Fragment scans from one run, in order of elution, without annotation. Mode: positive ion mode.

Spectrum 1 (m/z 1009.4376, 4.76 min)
m/z:137.059; y:295 | m/z:151.039; y:999 | m/z:152.044; y:155 | m/z:203.106; y:95 | m/z:205.124; y:98 | m/z:335.130; y:87 | m/z:349.143; y:104 | m/z:483.180; y:725 | m/z:484.190; y:128 | m/z:1009.449; y:88

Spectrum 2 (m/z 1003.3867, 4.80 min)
m/z:137.060; y:162 | m/z:151.038; y:310 | m/z:205.124; y:100 | m/z:259.098; y:69 | m/z:297.114; y:74 | m/z:337.144; y:999 | m/z:338.148; y:332 | m/z:339.130; y:59 | m/z:483.182; y:123 | m/z:1001.507; y:69

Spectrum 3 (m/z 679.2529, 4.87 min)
m/z:151.039; y:290 | m/z:202.098; y:61 | m/z:275.105; y:62 | m/z:293.117; y:91 | m/z:294.119; y:79 | m/z:310.121; y:109 | m/z:325.144; y:999 | m/z:326.145; y:203 | m/z:527.211; y:62 | m/z:679.248; y:64

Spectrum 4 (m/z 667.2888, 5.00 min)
m/z:135.044; y:656 | m/z:137.060; y:466 | m/z:151.039; y:202 | m/z:151.075; y:999 | m/z:159.080; y:454 | m/z:203.106; y:291 | m/z:205.123; y:194 | m/z:326.114; y:389 | m/z:339.123; y:309 | m/z:667.290; y:237

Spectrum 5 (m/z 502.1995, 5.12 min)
m/z:151.039; y:70 | m/z:151.076; y:44 | m/z:217.087; y:67 | m/z:255.100; y:39 | m/z:339.122; y:53 | m/z:340.130; y:85 | m/z:364.131; y:48 | m/z:378.145; y:41 | m/z:487.175; y:79 | m/z:502.199; y:999

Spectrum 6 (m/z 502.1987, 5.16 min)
m/z:108.046; y:81 | m/z:151.042; y:43 | m/z:156.011; y:211 | m/z:184.892; y:47 | m/z:219.175; y:999 | m/z:220.176; y:153 | m/z:285.019; y:55 | m/z:339.122; y:46 | m/z:340.130; y:121 | m/z:502.200; y:286

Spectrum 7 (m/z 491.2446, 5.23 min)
m/z:137.060; y:999 | m/z:138.063; y:126 | m/z:151.075; y:96 | m/z:163.077; y:70 | m/z:165.093; y:99 | m/z:175.075; y:120 | m/z:189.091; y:143 | m/z:190.093; y:54 | m/z:205.119; y:58 | m/z:299.130; y:164

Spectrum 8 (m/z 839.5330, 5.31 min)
m/z:228.208; y:6 | m/z:421.266; y:9 | m/z:839.533; y:999

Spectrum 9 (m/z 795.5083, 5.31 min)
m/z:227.200; y:9 | m/z:415.252; y:19 | m/z:416.254; y:11 | m/z:421.267; y:9 | m/z:433.264; y:18 | m/z:434.266; y:9 | m/z:451.271; y:25 | m/z:452.275; y:23 | m/z:792.551; y:19 | m/z:795.507; y:999

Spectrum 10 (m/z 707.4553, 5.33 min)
m/z:707.455; y:999

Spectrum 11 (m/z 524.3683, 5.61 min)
m/z:86.099; y:71 | m/z:104.107; y:388 | m/z:124.999; y:96 | m/z:137.062; y:72 | m/z:184.074; y:999 | m/z:184.888; y:63 | m/z:185.079; y:78 | m/z:341.303; y:58 | m/z:439.150; y:50 | m/z:506.356; y:106

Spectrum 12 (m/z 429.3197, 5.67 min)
m/z:114.067; y:55 | m/z:133.929; y:61 | m/z:165.090; y:66 | m/z:324.327; y:104 | m/z:429.320; y:999

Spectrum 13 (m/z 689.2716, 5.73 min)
m/z:332.097; y:44 | m/z:347.089; y:158 | m/z:349.141; y:335 | m/z:350.145; y:59 | m/z:362.113; y:999 | m/z:363.117; y:373 | m/z:364.119; y:86 | m/z:689.269; y:87

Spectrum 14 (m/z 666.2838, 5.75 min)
m/z:151.076; y:193 | m/z:203.110; y:75 | m/z:309.206; y:169 | m/z:327.163; y:73 | m/z:339.121; y:111 | m/z:340.131; y:999 | m/z:341.137; y:272 | m/z:622.035; y:76 | m/z:663.432; y:216 | m/z:664.434; y:89

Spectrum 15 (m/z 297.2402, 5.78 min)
m/z:79.054; y:110 | m/z:81.071; y:91 | m/z:83.089; y:75 | m/z:95.085; y:153 | m/z:105.071; y:79 | m/z:109.102; y:87 | m/z:119.086; y:80 | m/z:123.117; y:153 | m/z:141.128; y:108 | m/z:297.239; y:999

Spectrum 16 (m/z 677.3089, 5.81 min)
m/z:151.076; y:47 | m/z:159.042; y:385 | m/z:213.089; y:144 | m/z:349.142; y:566 | m/z:350.147; y:138 | m/z:351.157; y:999 | m/z:352.160; y:230 | m/z:677.308; y:630

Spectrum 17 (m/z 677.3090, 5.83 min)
m/z:159.042; y:549 | m/z:160.044; y:69 | m/z:213.089; y:164 | m/z:349.140; y:617 | m/z:350.148; y:154 | m/z:351.155; y:999 | m/z:352.158; y:268 | m/z:367.153; y:54 | m/z:675.293; y:65 | m/z:677.308; y:851

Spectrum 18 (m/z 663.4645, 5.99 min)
m/z:184.889; y:41 | m/z:622.030; y:120 | m/z:663.464; y:999

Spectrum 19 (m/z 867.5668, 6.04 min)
m/z:326.167; y:12 | m/z:867.564; y:999

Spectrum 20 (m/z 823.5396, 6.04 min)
m/z:255.231; y:13 | m/z:256.241; y:9 | m/z:520.204; y:7 | m/z:823.538; y:999

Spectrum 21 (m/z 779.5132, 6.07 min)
m/z:779.357; y:6 | m/z:779.513; y:999

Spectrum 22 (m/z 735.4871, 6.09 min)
m/z:735.487; y:999

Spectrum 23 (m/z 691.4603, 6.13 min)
m/z:80.948; y:6 | m/z:341.176; y:5 | m/z:359.187; y:8 | m/z:662.413; y:7 | m/z:691.461; y:999

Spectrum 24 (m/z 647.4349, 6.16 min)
m/z:109.100; y:20 | m/z:303.185; y:20 | m/z:347.195; y:72 | m/z:348.204; y:22 | m/z:395.208; y:22 | m/z:644.009; y:27 | m/z:647.433; y:999

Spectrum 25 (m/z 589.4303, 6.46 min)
m/z:558.016; y:153 | m/z:586.041; y:55 | m/z:587.553; y:84 | m/z:589.429; y:999

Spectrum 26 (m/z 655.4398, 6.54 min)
m/z:123.040; y:52 | m/z:655.439; y:999

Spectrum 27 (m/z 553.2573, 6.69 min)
m/z:419.184; y:86 | m/z:420.195; y:30 | m/z:550.626; y:264 | m/z:551.632; y:250 | m/z:553.255; y:999

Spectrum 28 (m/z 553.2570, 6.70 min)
m/z:419.186; y:73 | m/z:550.631; y:440 | m/z:551.356; y:40 | m/z:551.635; y:162 | m/z:553.256; y:999

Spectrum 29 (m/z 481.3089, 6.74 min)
m/z:283.260; y:127 | m/z:481.308; y:999

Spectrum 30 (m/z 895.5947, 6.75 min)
m/z:895.376; y:12 | m/z:895.427; y:16 | m/z:895.597; y:999

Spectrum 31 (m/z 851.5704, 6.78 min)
m/z:283.263; y:6 | m/z:284.266; y:5 | m/z:851.569; y:999

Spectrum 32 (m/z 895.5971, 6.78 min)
m/z:353.160; y:17 | m/z:895.597; y:999

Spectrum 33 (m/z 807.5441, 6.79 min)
m/z:806.500; y:8 | m/z:807.338; y:7 | m/z:807.545; y:999

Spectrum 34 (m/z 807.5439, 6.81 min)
m/z:284.268; y:7 | m/z:659.286; y:17 | m/z:807.544; y:999

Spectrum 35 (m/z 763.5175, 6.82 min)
m/z:124.087; y:7 | m/z:464.284; y:13 | m/z:486.266; y:10 | m/z:659.284; y:5 | m/z:721.258; y:13 | m/z:739.265; y:16 | m/z:763.518; y:999

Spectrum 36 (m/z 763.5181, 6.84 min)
m/z:148.005; y:7 | m/z:464.283; y:13 | m/z:721.256; y:8 | m/z:739.271; y:8 | m/z:763.519; y:999

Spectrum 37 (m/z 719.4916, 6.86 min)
m/z:719.492; y:999

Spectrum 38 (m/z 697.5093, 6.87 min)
m/z:283.264; y:999 | m/z:284.267; y:241 | m/z:659.287; y:434 | m/z:660.291; y:111

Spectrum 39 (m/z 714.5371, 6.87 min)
m/z:133.084; y:68 | m/z:283.264; y:999 | m/z:284.265; y:181 | m/z:285.268; y:80 | m/z:711.429; y:57

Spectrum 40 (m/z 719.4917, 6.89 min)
m/z:414.301; y:15 | m/z:463.280; y:13 | m/z:520.263; y:10 | m/z:716.456; y:17 | m/z:716.979; y:15 | m/z:717.464; y:24 | m/z:719.491; y:999

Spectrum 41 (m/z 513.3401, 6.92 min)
m/z:97.100; y:39 | m/z:256.260; y:39 | m/z:275.111; y:291 | m/z:283.267; y:47 | m/z:363.170; y:51 | m/z:455.334; y:79 | m/z:511.313; y:54 | m/z:513.340; y:999

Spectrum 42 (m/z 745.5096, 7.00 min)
m/z:126.022; y:34 | m/z:177.133; y:14 | m/z:201.164; y:36 | m/z:208.063; y:17 | m/z:215.183; y:17 | m/z:310.283; y:16 | m/z:339.266; y:23 | m/z:464.282; y:81 | m/z:465.284; y:31 | m/z:745.507; y:999

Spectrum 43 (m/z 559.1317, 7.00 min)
m/z:223.063; y:30 | m/z:224.065; y:23 | m/z:226.065; y:25 | m/z:357.065; y:52 | m/z:515.226; y:27 | m/z:557.375; y:34 | m/z:559.130; y:999

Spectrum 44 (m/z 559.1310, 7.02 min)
m/z:224.067; y:29 | m/z:225.040; y:26 | m/z:269.000; y:24 | m/z:357.072; y:29 | m/z:358.065; y:29 | m/z:515.234; y:24 | m/z:519.260; y:26 | m/z:557.456; y:26 | m/z:559.132; y:999

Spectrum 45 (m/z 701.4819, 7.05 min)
m/z:80.948; y:49 | m/z:195.000; y:60 | m/z:643.999; y:54 | m/z:699.895; y:55 | m/z:701.480; y:999

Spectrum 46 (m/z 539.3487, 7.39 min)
m/z:83.088; y:49 | m/z:184.894; y:64 | m/z:256.263; y:58 | m/z:282.279; y:62 | m/z:284.296; y:60 | m/z:309.275; y:48 | m/z:311.301; y:63 | m/z:497.282; y:89 | m/z:539.347; y:999

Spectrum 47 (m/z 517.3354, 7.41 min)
m/z:419.232; y:35 | m/z:479.268; y:37 | m/z:514.531; y:36 | m/z:517.336; y:999

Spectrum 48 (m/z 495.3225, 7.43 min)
m/z:311.293; y:68 | m/z:441.225; y:64 | m/z:495.320; y:999

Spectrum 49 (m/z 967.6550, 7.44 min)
m/z:967.485; y:17 | m/z:967.653; y:999

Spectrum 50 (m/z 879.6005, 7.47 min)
m/z:311.292; y:13 | m/z:312.292; y:6 | m/z:877.584; y:60 | m/z:879.601; y:999

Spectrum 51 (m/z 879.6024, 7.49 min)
m/z:311.296; y:9 | m/z:877.588; y:72 | m/z:879.601; y:999

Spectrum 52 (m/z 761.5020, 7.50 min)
m/z:126.023; y:31 | m/z:184.075; y:84 | m/z:208.064; y:40 | m/z:321.258; y:31 | m/z:339.264; y:45 | m/z:464.282; y:221 | m/z:465.284; y:61 | m/z:486.265; y:62 | m/z:758.513; y:39 | m/z:761.501; y:999

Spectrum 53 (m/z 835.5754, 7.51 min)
m/z:311.296; y:7 | m/z:312.298; y:6 | m/z:833.561; y:22 | m/z:835.575; y:999

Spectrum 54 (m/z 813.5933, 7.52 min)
m/z:133.085; y:73 | m/z:184.075; y:101 | m/z:311.294; y:999 | m/z:312.298; y:189

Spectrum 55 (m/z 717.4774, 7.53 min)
m/z:195.002; y:22 | m/z:660.499; y:27 | m/z:714.476; y:23 | m/z:717.475; y:999

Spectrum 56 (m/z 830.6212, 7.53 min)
m/z:89.059; y:77 | m/z:133.085; y:211 | m/z:171.139; y:257 | m/z:177.114; y:77 | m/z:227.202; y:129 | m/z:311.293; y:999 | m/z:312.298; y:446 | m/z:828.609; y:83

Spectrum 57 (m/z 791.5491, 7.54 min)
m/z:311.295; y:6 | m/z:791.549; y:999

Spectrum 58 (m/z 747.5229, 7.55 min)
m/z:464.284; y:11 | m/z:747.523; y:999

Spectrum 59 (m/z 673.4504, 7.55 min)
m/z:119.956; y:18 | m/z:184.888; y:17 | m/z:358.288; y:22 | m/z:615.443; y:28 | m/z:616.446; y:29 | m/z:671.500; y:24 | m/z:673.450; y:999

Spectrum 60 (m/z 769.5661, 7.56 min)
m/z:89.060; y:79 | m/z:148.005; y:107 | m/z:179.003; y:79 | m/z:180.985; y:69 | m/z:194.997; y:83 | m/z:229.002; y:66 | m/z:311.296; y:999 | m/z:312.300; y:299 | m/z:466.304; y:130 | m/z:486.266; y:115
